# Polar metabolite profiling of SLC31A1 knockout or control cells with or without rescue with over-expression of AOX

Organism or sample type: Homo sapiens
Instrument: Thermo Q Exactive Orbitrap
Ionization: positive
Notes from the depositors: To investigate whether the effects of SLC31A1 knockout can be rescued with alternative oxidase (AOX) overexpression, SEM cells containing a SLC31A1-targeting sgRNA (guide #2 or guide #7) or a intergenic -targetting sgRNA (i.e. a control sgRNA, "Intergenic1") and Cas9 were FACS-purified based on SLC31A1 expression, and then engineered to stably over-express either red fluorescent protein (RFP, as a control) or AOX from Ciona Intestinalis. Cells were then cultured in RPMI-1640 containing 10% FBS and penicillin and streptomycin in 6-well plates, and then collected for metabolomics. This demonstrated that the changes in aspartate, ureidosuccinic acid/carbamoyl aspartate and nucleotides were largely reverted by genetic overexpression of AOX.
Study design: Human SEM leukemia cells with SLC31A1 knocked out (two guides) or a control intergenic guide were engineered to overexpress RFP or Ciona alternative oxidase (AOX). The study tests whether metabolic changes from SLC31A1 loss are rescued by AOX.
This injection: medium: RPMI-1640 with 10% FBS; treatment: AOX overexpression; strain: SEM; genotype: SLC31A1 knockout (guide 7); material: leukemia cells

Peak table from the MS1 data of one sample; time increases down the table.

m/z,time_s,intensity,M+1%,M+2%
323.104,198,2.6e5,-,-
342.100,198,6.9e4,-,-
445.051,198,6.2e4,-,-
230.102,198,6.1e4,-,-
165.066,199,2.9e5,-,-
185.099,199,2.3e5,-,-
131.034,199,1.6e5,-,-
449.968,199,1.5e5,-,-
176.092,199,1.2e5,-,-
269.046,199,1.1e5,-,-
150.055,199,1.0e5,-,-
382.069,199,8.9e4,-,-
412.935,199,7.6e4,-,-
187.079,199,6.3e4,-,-
311.185,199,6.2e4,-,-
245.194,199,5.7e4,-,-
187.060,199,5.7e4,-,-
120.068,201,3.1e5,-,-
153.066,201,1.9e5,-,-
185.158,201,1.5e5,-,-
235.008,201,1.3e5,-,-
213.098,201,1.1e5,-,-
128.090,201,7.8e4,-,-
377.144,201,6.9e4,-,-
380.167,201,6.0e4,-,-
224.055,201,4.6e4,-,-
341.097,202,3.7e5,-,-
95.060,202,2.2e5,-,-
211.089,202,1.8e5,-,-
136.063,202,1.4e5,-,-
242.066,202,1.1e5,-,-
420.318,202,7.3e4,-,-
780.582,202,7.0e4,-,-
222.032,202,6.9e4,-,-
243.097,202,6.8e4,-,-
210.092,202,5.4e4,-,-
146.118,202,5.0e4,-,-
234.134,204,1.0e5,-,-
185.027,204,8.9e4,-,-
156.077,204,6.8e4,-,-
109.076,204,6.1e4,-,-
352.320,204,5.5e4,-,-
283.175,205,5.0e4,-,-
270.116,205,4.2e4,-,-
211.169,205,4.2e4,-,-
229.082,207,3.0e5,-,-
260.084,207,5.4e4,-,-
195.088,207,5.4e4,-,-
371.314,207,4.2e4,-,-
411.943,208,9.8e4,-,-
274.274,208,6.1e4,-,-
347.079,208,5.2e4,-,-
280.100,208,4.7e4,-,-
111.493,208,4.5e4,-,-
193.144,210,5.1e4,-,-
116.071,210,4.2e4,-,-
152.090,210,4.2e4,-,-
142.086,210,4.1e4,-,-
144.085,210,3.9e4,-,-
445.944,211,1.6e5,-,-
270.061,211,1.3e5,-,-
491.982,211,1.1e5,-,-
135.055,211,8.3e4,-,-
431.092,211,5.7e4,-,-
202.180,211,4.6e4,-,-
248.113,211,4.3e4,-,-
128.143,211,3.7e4,-,-
133.076,213,2.0e5,-,-
214.090,214,3.5e5,-,-
257.186,214,8.4e4,-,-
446.228,214,5.0e4,-,-
183.113,214,4.7e4,-,-
257.103,214,3.7e4,-,-
136.039,215,3.7e4,-,-
244.081,215,3.5e4,-,-
229.118,217,2.2e5,-,-
178.050,217,7.1e4,-,-
212.149,217,6.6e4,-,-
140.082,217,4.9e4,-,-
198.149,217,4.4e4,-,-
200.165,217,4.4e4,-,-
312.118,217,4.1e4,-,-
310.111,217,3.2e4,-,-
90.547,217,3.1e4,-,-
212.055,218,1.7e5,-,-
150.113,218,1.3e5,-,-
270.316,218,8.7e4,-,-
258.061,218,6.8e4,-,-
388.253,218,4.2e4,-,-
72.044,218,4.0e4,-,-
401.081,218,3.9e4,-,-
151.050,218,3.8e4,-,-
134.081,218,3.0e4,-,-
256.969,220,8.5e4,-,-
157.134,220,4.2e4,-,-
90.091,220,4.2e4,-,-
160.133,220,4.1e4,-,-
344.227,220,4.1e4,-,-
144.175,220,3.7e4,-,-
201.124,220,3.4e4,-,-
216.106,220,3.3e4,-,-
197.129,220,3.3e4,-,-
268.104,221,9.6e4,-,-
245.194,221,3.4e4,-,-
257.063,223,2.9e5,-,-
257.088,223,2.0e5,-,-
243.061,223,1.5e5,-,-
265.062,223,9.2e4,-,-
272.088,223,6.4e4,-,-
241.151,223,6.2e4,-,-
358.367,223,5.3e4,-,-
237.196,223,4.7e4,-,-
403.304,223,4.0e4,-,-
80.049,223,3.8e4,-,-
904.585,223,3.7e4,-,-
122.060,223,3.3e4,-,-
203.062,223,2.9e4,-,-
168.089,224,9.5e4,-,-
270.097,224,8.8e4,-,-
179.082,224,7.6e4,-,-
166.105,224,6.7e4,-,-
295.211,224,4.9e4,-,-
706.533,224,4.4e4,-,-
230.102,224,3.6e4,-,-
97.076,224,3.2e4,-,-
226.119,226,1.2e5,-,-
159.113,226,5.5e4,-,-
150.027,226,4.4e4,-,-
258.095,226,3.3e4,-,-
151.087,227,3.7e5,-,-
215.066,227,2.4e5,-,-
842.945,227,1.6e5,-,-
369.109,227,8.1e4,-,-
90.108,227,7.8e4,-,-
388.086,227,4.0e4,-,-
335.006,229,5.4e4,-,-
199.072,229,5.1e4,-,-
459.974,229,4.7e4,-,-
256.129,229,4.4e4,-,-
870.939,229,4.1e4,-,-
536.167,229,3.4e4,-,-
168.079,229,3.0e4,-,-
258.074,230,2.7e5,-,-
414.042,230,6.2e4,-,-
142.086,230,3.5e4,-,-
215.103,232,2.7e5,-,-
269.077,232,1.2e5,-,-
257.055,232,6.1e4,-,-
285.054,232,5.8e4,-,-
172.097,232,3.7e4,-,-
192.138,232,3.2e4,-,-
445.108,233,3.1e5,-,-
774.629,233,5.6e4,-,-
100.076,233,4.4e4,-,-
310.110,233,4.2e4,-,-
179.064,233,3.7e4,-,-
237.087,233,3.1e4,-,-
158.190,235,6.6e4,-,-
90.091,235,4.6e4,-,-
259.092,235,3.3e4,-,-
356.108,236,6.2e4,-,-
290.269,236,4.4e4,-,-
147.055,236,3.9e4,-,-
449.981,236,3.9e4,-,-
249.108,236,3.4e4,-,-
262.092,236,2.7e4,-,-
257.091,238,2.6e5,-,-
257.059,238,1.1e5,-,-
164.055,238,7.1e4,-,-
844.941,238,5.6e4,-,-
126.074,238,4.8e4,-,-
90.218,238,4.6e4,-,-
299.123,238,3.9e4,-,-
329.097,238,3.9e4,-,-
721.502,238,3.8e4,-,-
445.725,238,3.5e4,-,-
185.165,238,2.7e4,-,-
257.066,239,2.6e5,-,-
256.966,239,8.3e4,-,-
127.032,239,6.4e4,-,-
413.781,239,6.4e4,-,-
347.080,239,4.9e4,-,-
371.314,239,4.8e4,-,-
290.095,239,4.1e4,-,-
136.087,239,3.9e4,-,-
869.938,240,1.1e5,-,-
146.045,240,6.3e4,-,-
210.134,240,3.7e4,-,-
251.047,240,3.6e4,-,-
254.114,240,3.3e4,-,-
90.108,242,1.6e5,-,-
843.939,242,1.6e5,-,-
810.002,242,1.5e5,-,-
90.218,242,6.0e4,-,-
431.035,242,4.4e4,-,-
72.044,242,3.6e4,-,-
176.071,242,3.6e4,-,-
200.165,242,3.3e4,-,-
257.189,243,6.3e4,-,-
227.066,243,5.4e4,-,-
